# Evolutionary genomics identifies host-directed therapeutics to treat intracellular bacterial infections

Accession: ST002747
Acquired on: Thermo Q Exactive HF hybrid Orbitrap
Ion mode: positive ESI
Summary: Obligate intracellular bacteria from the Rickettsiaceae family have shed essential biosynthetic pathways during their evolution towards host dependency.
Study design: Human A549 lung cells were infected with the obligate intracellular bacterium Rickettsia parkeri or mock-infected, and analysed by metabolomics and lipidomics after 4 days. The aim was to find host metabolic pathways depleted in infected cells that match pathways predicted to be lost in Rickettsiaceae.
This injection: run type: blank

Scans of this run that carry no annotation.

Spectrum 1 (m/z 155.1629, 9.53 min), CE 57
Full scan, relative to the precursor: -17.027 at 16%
LARGE (over 50%) | 138.136
MEDIUM (10 to 50%) | 91.125,60.075,90.118
SMALL (up to 10%) | 155.164,59.069,92.124,72.937,92.126

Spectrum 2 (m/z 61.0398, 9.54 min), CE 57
LARGE (over 50%) | 61.040

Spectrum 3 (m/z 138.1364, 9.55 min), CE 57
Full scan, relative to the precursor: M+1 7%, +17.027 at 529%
LARGE (over 50%) | 138.136
MEDIUM (10 to 50%) | 60.075
SMALL (up to 10%) | 92.124,60.078,109.052,64.036,65.046,98.918

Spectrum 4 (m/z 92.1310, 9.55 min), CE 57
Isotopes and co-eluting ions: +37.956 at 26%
LARGE (over 50%) | 92.131
MEDIUM (10 to 50%) | 60.075
SMALL (up to 10%) | 76.350,53.335,67.714,57.155,56.017,57.079

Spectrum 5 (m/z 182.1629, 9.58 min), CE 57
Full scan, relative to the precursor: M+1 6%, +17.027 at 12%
LARGE (over 50%) | 77.109,182.163
MEDIUM (10 to 50%) | 60.056,123.115
SMALL (up to 10%) | 137.141,165.136,76.103

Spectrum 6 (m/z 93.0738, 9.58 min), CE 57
LARGE (over 50%) | 93.074,86.433,70.738,50.569,82.520

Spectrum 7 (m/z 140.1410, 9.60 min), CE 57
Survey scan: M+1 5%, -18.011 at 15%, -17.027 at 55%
LARGE (over 50%) | 77.109
MEDIUM (10 to 50%) | 123.115,116.972,57.935
SMALL (up to 10%) | 83.977,76.103

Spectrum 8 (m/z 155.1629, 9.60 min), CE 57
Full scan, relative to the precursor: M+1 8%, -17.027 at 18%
LARGE (over 50%) | 138.136
MEDIUM (10 to 50%) | 91.125,60.075,90.118,155.163
SMALL (up to 10%) | 137.153,59.068,73.092

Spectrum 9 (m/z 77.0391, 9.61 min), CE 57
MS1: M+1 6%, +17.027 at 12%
LARGE (over 50%) | 51.023
MEDIUM (10 to 50%) | 77.039,50.015,53.039
SMALL (up to 10%) | 56.070,54.554

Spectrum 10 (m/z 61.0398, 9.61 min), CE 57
LARGE (over 50%) | 61.040

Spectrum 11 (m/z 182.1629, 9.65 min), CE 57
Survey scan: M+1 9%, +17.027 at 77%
LARGE (over 50%) | 77.109,182.163
MEDIUM (10 to 50%) | 60.056,123.114,137.141
SMALL (up to 10%) | 76.103,165.136,112.966,119.131,78.093

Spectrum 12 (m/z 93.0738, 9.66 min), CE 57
LARGE (over 50%) | 93.074,83.278

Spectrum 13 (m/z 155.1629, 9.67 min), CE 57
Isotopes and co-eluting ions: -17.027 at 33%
LARGE (over 50%) | 138.137
MEDIUM (10 to 50%) | 91.125,72.937,90.118,60.075

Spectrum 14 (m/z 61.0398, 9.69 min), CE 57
LARGE (over 50%) | 61.040
SMALL (up to 10%) | 52.216,53.297

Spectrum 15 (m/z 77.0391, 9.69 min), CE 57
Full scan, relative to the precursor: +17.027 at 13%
LARGE (over 50%) | 51.023
MEDIUM (10 to 50%) | 77.039,50.015,53.039
SMALL (up to 10%) | 74.043,61.609,56.741,61.736

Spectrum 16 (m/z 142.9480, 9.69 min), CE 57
LARGE (over 50%) | 108.402,63.634,87.684,52.902,96.283,99.150,66.005,93.574,141.258,71.702

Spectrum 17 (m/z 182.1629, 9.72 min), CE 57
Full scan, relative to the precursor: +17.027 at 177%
LARGE (over 50%) | 77.109,182.163
MEDIUM (10 to 50%) | 60.056,123.115,55.946,112.967,137.142
SMALL (up to 10%) | 165.137,158.972,76.103

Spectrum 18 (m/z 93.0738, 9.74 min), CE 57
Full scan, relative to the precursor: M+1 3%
LARGE (over 50%) | 83.030,67.913,82.657,59.392

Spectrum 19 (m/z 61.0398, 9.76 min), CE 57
LARGE (over 50%) | 61.040

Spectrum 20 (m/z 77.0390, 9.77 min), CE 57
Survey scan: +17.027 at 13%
LARGE (over 50%) | 51.023
MEDIUM (10 to 50%) | 77.039,53.039,50.015
SMALL (up to 10%) | 50.306,71.397

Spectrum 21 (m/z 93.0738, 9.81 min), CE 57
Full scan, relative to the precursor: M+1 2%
LARGE (over 50%) | 83.982,54.925,53.960,68.893,87.965,52.973,61.896,58.023,58.026,66.941

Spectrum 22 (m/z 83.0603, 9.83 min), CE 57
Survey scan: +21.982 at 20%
LARGE (over 50%) | 83.060

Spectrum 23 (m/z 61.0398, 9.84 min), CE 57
LARGE (over 50%) | 61.040

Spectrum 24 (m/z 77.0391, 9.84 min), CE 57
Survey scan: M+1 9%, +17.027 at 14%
LARGE (over 50%) | 51.023
MEDIUM (10 to 50%) | 77.039,53.039,50.016

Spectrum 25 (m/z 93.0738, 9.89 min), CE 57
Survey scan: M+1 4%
LARGE (over 50%) | 93.074,83.977,71.322

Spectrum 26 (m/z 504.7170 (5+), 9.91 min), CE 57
LARGE (over 50%) | 504.717
MEDIUM (10 to 50%) | 452.298,2299.194,195.111
SMALL (up to 10%) | 1803.267,569.608,585.212

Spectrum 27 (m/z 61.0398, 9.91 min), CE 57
LARGE (over 50%) | 61.040
SMALL (up to 10%) | 59.911

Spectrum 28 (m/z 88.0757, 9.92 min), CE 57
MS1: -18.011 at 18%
LARGE (over 50%) | 88.076
MEDIUM (10 to 50%) | 70.065

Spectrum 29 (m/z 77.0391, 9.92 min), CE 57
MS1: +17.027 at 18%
LARGE (over 50%) | 51.023
MEDIUM (10 to 50%) | 77.039,50.015,53.039

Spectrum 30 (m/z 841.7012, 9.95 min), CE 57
LARGE (over 50%) | 794.397,803.138,839.430
MEDIUM (10 to 50%) | 778.805,591.271,828.942,832.120,436.046,808.111,782.493

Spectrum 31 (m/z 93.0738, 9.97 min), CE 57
LARGE (over 50%) | 93.074,50.457,55.099

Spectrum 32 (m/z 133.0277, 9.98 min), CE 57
LARGE (over 50%) | 116.938,50.655,79.254

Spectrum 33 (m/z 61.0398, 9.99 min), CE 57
LARGE (over 50%) | 61.040
SMALL (up to 10%) | 51.689,55.290

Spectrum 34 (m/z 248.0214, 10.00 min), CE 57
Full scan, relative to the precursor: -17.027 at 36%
LARGE (over 50%) | 98.309,76.480,224.135,191.301,69.726,61.044,93.378

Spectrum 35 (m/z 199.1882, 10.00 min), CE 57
LARGE (over 50%) | 199.189
MEDIUM (10 to 50%) | 74.096,69.070
SMALL (up to 10%) | 55.054,111.117,83.086,100.076

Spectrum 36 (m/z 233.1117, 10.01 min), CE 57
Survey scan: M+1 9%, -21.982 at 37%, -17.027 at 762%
LARGE (over 50%) | 216.087,160.023,95.049
MEDIUM (10 to 50%) | 142.996,105.045

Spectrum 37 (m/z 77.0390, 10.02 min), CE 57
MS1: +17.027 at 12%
LARGE (over 50%) | 51.023
MEDIUM (10 to 50%) | 53.039,77.038,50.015
SMALL (up to 10%) | 62.103,59.267

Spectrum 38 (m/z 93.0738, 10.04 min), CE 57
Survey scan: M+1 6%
LARGE (over 50%) | 93.074,75.851

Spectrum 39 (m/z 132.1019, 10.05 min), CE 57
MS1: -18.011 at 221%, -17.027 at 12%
LARGE (over 50%) | 86.096

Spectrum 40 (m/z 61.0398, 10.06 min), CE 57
LARGE (over 50%) | 61.040
SMALL (up to 10%) | 51.612,50.140

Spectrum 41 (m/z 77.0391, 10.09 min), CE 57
LARGE (over 50%) | 51.023
MEDIUM (10 to 50%) | 77.039,53.039,50.015
SMALL (up to 10%) | 54.629,65.002,57.881

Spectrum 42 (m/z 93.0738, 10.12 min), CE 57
LARGE (over 50%) | 68.546,83.068,67.332

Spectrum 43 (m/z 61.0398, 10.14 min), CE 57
LARGE (over 50%) | 61.040

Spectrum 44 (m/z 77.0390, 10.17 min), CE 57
LARGE (over 50%) | 51.023
MEDIUM (10 to 50%) | 77.038,50.015,53.039

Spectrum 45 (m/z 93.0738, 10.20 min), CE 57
LARGE (over 50%) | 69.148,85.043,75.194,69.046,64.876,90.351

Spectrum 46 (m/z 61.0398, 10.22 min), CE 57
LARGE (over 50%) | 61.040

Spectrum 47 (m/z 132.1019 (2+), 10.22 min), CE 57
LARGE (over 50%) | 86.097
MEDIUM (10 to 50%) | 90.903,166.712,57.967,257.327,60.740,147.449,102.044,71.086,52.273

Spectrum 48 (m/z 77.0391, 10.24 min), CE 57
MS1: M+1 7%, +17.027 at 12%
LARGE (over 50%) | 51.023
MEDIUM (10 to 50%) | 77.039,53.039,50.015
SMALL (up to 10%) | 72.253,57.839,63.735

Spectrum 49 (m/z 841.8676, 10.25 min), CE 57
LARGE (over 50%) | 794.401,795.407,827.434,836.026
MEDIUM (10 to 50%) | 778.225,788.917,827.835,790.632

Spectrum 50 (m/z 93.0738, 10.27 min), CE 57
LARGE (over 50%) | 51.756,80.317,72.679,72.808,74.282,72.704,88.725,67.113

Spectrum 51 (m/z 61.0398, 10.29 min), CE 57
LARGE (over 50%) | 61.040
SMALL (up to 10%) | 52.401

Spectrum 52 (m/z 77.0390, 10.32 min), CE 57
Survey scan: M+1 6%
LARGE (over 50%) | 51.023
MEDIUM (10 to 50%) | 77.038,50.015,53.039

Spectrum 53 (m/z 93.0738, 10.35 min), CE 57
LARGE (over 50%) | 69.972,54.290,82.301,55.072

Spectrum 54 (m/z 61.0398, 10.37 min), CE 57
LARGE (over 50%) | 61.040
SMALL (up to 10%) | 58.534,56.518,55.531,53.156,55.293,56.904,58.120,52.217,56.151

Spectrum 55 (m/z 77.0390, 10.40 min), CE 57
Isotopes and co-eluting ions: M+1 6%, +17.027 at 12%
LARGE (over 50%) | 51.023
MEDIUM (10 to 50%) | 77.038,50.015,53.039
SMALL (up to 10%) | 55.840

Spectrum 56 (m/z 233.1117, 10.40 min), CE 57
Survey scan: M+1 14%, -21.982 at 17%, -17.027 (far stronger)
LARGE (over 50%) | 95.049,160.023,216.087,142.996,53.039
MEDIUM (10 to 50%) | 222.768,102.970

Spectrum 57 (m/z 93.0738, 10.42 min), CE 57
LARGE (over 50%) | 83.985,63.427,65.707

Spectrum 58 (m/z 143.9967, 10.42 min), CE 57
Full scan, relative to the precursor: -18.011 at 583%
LARGE (over 50%) | 118.478,73.028,54.633,98.060,101.025,82.723,135.781,58.272,65.406

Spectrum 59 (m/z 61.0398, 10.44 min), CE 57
LARGE (over 50%) | 61.040

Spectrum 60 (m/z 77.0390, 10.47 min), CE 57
LARGE (over 50%) | 51.023
MEDIUM (10 to 50%) | 77.039,53.039,50.015
SMALL (up to 10%) | 65.002,70.439,54.294
